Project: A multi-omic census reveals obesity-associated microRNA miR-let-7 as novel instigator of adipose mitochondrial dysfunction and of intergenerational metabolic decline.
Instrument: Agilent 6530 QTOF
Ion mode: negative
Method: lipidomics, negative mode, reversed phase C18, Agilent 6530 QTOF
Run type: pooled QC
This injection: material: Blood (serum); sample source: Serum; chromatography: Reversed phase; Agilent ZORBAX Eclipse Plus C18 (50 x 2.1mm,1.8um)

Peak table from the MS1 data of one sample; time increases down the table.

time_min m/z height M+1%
9.76 341.109 1.3e3 -
9.76 766.727 1.2e3 56
9.76 335.030 1.1e3 -
9.76 225.022 8.7e2 -
9.77 750.733 1.1e3 -
9.77 309.174 1.1e3 -
9.77 276.992 1.7e3 -
9.77 89.025 1.3e3 -
9.78 305.163 1.2e3 -
9.78 810.752 1.3e3 -
9.78 531.001 1.1e3 -
9.79 321.002 1.3e3 -
9.79 485.006 1.3e3 -
9.79 221.001 9.0e2 -
9.79 649.012 8.5e2 -
9.80 403.004 1.3e3 -
9.80 695.005 1.0e3 -
9.80 307.023 9.5e2 -
9.80 305.217 1.5e3 -
9.80 422.136 1.4e3 -
9.80 288.018 9.1e2 -
9.80 240.099 9.0e2 -
9.80 613.004 1.2e3 -
9.80 485.013 1.2e3 -
9.80 307.030 8.3e2 -
9.80 783.022 8.2e2 -
9.81 113.072 1.3e3 -
9.81 203.028 1.1e3 -
9.81 146.967 9.2e2 -
9.81 417.032 8.5e2 -
9.82 155.002 1.3e3 -
9.82 276.994 1.3e3 -
9.82 121.032 1.0e3 -
9.82 466.310 9.4e2 -
9.82 179.059 9.8e2 -
9.82 389.290 9.2e2 -
9.83 279.233 1.3e3 -
9.83 485.008 1.1e3 -
9.84 217.162 8.5e2 -
9.85 422.130 1.6e3 -
9.85 119.156 1.1e3 -
9.85 376.101 1.2e3 -
9.85 611.310 9.6e2 -
9.85 202.036 8.3e2 -
9.86 382.013 1.6e3 -
9.86 403.001 1.5e3 -
9.86 174.002 1.1e3 -
9.86 159.076 9.9e2 -
9.86 301.008 9.5e2 -
9.87 209.007 1.3e3 -
9.87 288.016 9.0e2 -
9.87 291.201 8.8e2 -
9.87 358.998 1.4e3 -
9.87 335.031 1.4e3 -
9.87 282.252 8.7e2 -
9.88 305.214 1.5e3 -
9.88 403.004 1.4e3 -
9.88 155.001 1.4e3 -
9.88 567.011 1.2e3 -
9.88 121.030 9.3e2 -
9.88 155.023 8.7e2 -
9.88 283.029 1.5e3 -
9.88 400.147 1.3e3 -
9.88 277.184 1.3e3 -
9.88 447.030 1.2e3 -
9.88 253.031 9.8e2 -
9.89 365.026 1.2e3 -
9.89 297.082 1.0e3 -
9.89 482.149 8.7e2 -
9.89 217.159 8.6e2 -
9.90 223.140 1.6e3 -
9.90 265.148 1.4e3 -
9.90 440.999 9.1e2 -
9.90 389.029 8.4e2 -
9.90 276.991 1.7e3 -
9.90 113.989 1.1e3 -
9.91 744.995 8.6e2 -
9.91 422.134 1.5e3 -
9.91 983.003 9.1e2 -
9.92 309.176 1.0e3 -
9.92 649.011 9.0e2 -
9.92 642.993 8.2e2 -
9.92 283.033 1.3e3 -
9.92 285.183 1.3e3 -
9.92 446.203 1.2e3 -
9.92 602.974 8.6e2 -
9.92 305.217 1.5e3 -
9.92 341.110 1.2e3 -
9.92 527.445 1.1e3 -
9.93 305.164 1.3e3 -
9.93 867.009 9.1e2 -
9.93 159.077 9.6e2 -
9.94 777.006 8.5e2 -
9.94 223.140 1.5e3 -
9.94 305.212 1.5e3 -
9.95 440.996 9.3e2 -
9.95 421.156 9.1e2 -
9.96 366.990 8.7e2 -
9.96 197.050 1.4e3 -
9.96 160.976 1.3e3 -
9.96 279.236 1.0e3 -
9.96 256.238 9.6e2 -
9.96 611.307 8.3e2 -
9.96 454.116 8.2e2 -
9.97 531.004 1.1e3 -
9.97 511.350 1.1e3 -
9.97 113.100 8.5e2 -
9.97 283.030 1.7e3 -
9.97 305.216 1.5e3 -
9.97 155.030 9.8e2 -
9.97 613.011 9.0e2 -
9.98 223.181 9.3e2 -
9.99 376.098 1.4e3 -
9.99 879.040 1.0e3 -
9.99 478.989 8.8e2 -
10.00 335.035 1.3e3 -
10.00 59.098 1.2e3 -
10.00 101.000 1.2e3 -
10.00 283.265 1.7e3 -
10.01 179.056 1.1e3 -
10.01 482.150 1.0e3 -
10.01 121.031 9.5e2 -
10.01 174.005 8.7e2 -
10.01 277.183 1.0e3 -
10.01 353.203 1.0e3 -
10.01 160.978 9.2e2 -
10.01 220.999 8.4e2 -
10.01 716.040 9.5e2 -
10.02 567.010 1.1e3 -
10.02 293.178 1.9e3 -
10.03 797.035 1.1e3 -
10.03 155.002 1.3e3 -
10.04 321.002 1.6e3 -
10.04 365.030 1.1e3 -
10.04 309.174 9.8e2 -
10.04 160.978 8.9e2 -
10.05 203.029 1.0e3 -
10.05 291.198 1.0e3 -
10.05 441.001 1.0e3 -
10.05 695.009 8.6e2 -
10.05 358.997 1.0e3 -
10.06 59.098 1.2e3 -
10.06 240.096 8.8e2 -
10.06 113.072 1.4e3 -
10.06 305.165 1.3e3 -
10.06 217.123 1.3e3 -
10.06 587.002 1.1e3 -
10.07 464.015 1.7e3 -
10.07 531.000 1.3e3 -
10.07 225.021 9.2e2 -
10.07 389.035 9.0e2 -
10.08 253.033 1.2e3 -
10.08 417.036 1.1e3 -
10.08 219.002 9.0e2 -
10.08 364.976 8.3e2 -
10.09 100.999 1.5e3 -
10.09 283.031 1.5e3 -
10.09 253.217 1.5e3 -
10.09 118.970 1.5e3 -
10.09 358.995 1.0e3 -
10.10 478.988 9.0e2 -
10.10 219.006 8.4e2 -
10.11 253.030 1.1e3 -
10.11 473.399 1.1e3 -
10.11 356.965 8.3e2 -
10.11 217.122 1.4e3 -
10.11 449.003 1.4e3 -
10.11 179.056 9.0e2 -
10.12 269.089 1.4e3 -
10.12 400.146 1.4e3 -
10.12 605.000 8.8e2 -
10.12 221.000 9.9e2 -
10.13 59.097 1.2e3 -
10.13 113.072 1.5e3 -
10.13 389.028 8.8e2 -
10.13 777.007 8.5e2 -
10.13 422.129 1.5e3 -
10.13 505.000 1.0e3 -
10.13 611.310 9.7e2 -
10.13 499.035 9.2e2 -
10.13 642.996 8.3e2 -
10.14 150.999 8.4e2 -
10.14 983.004 1.1e3 -
10.14 471.029 8.9e2 -
10.15 389.289 1.2e3 -
10.15 382.012 1.7e3 -
10.15 282.251 8.7e2 -
10.16 783.022 8.6e2 -
10.16 279.233 1.4e3 -
10.16 307.026 1.0e3 -
10.16 121.031 1.0e3 -
10.16 613.004 1.3e3 -
10.16 287.994 9.6e2 -
10.16 288.027 8.9e2 -
10.17 417.036 1.2e3 -
10.17 197.047 1.1e3 -
10.17 240.979 8.9e2 -
10.18 59.099 1.3e3 -
10.18 101.002 1.1e3 -
10.18 253.032 9.3e2 -
